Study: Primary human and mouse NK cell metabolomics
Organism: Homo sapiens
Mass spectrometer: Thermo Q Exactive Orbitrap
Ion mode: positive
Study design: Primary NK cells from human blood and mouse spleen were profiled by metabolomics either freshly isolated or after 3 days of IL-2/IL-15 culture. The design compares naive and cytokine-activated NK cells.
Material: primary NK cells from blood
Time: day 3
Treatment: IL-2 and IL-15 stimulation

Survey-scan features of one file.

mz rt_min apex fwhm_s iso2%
189.123 3.43 8.1e3 56 -
254.211 3.43 8.1e3 49 -
359.315 3.43 7.2e3 52 -
371.023 3.43 6.9e3 46 -
236.091 3.43 6.7e3 26 -
200.092 3.43 6.5e3 49 -
88.040 3.43 6.2e3 36 -
236.081 3.43 5.7e3 26 -
88.022 3.48 3.0e4 39 -
200.055 3.48 2.3e4 52 -
184.073 3.48 1.8e4 23 -
223.082 3.48 1.7e4 26 -
215.139 3.48 8.6e3 42 -
131.107 3.48 8.6e3 42 -
408.307 3.48 8.1e3 66 -
231.134 3.48 7.8e3 43 -
303.166 3.48 7.5e3 16 -
304.899 3.48 7.3e3 49 -
212.128 3.48 6.4e3 30 -
167.081 3.54 9.6e4 26 -
217.081 3.54 4.0e4 52 -
433.172 3.54 3.8e4 33 -
212.033 3.54 2.5e4 108 -
246.114 3.54 2.0e4 56 -
183.112 3.54 1.9e4 13 -
314.091 3.54 1.8e4 33 -
183.085 3.54 1.3e4 26 -
149.071 3.54 9.9e3 20 -
176.038 3.54 8.4e3 26 -
391.283 3.54 5.4e3 30 -
110.060 3.59 3.5e4 36 -
112.116 3.59 3.1e4 101 -
239.063 3.59 2.5e4 56 -
222.122 3.59 2.1e4 62 -
402.126 3.59 1.6e4 23 -
220.132 3.59 1.5e4 75 -
338.362 3.59 1.5e4 102 -
128.082 3.59 9.3e3 13 -
197.128 3.59 7.9e3 49 -
308.294 3.59 7.8e3 39 -
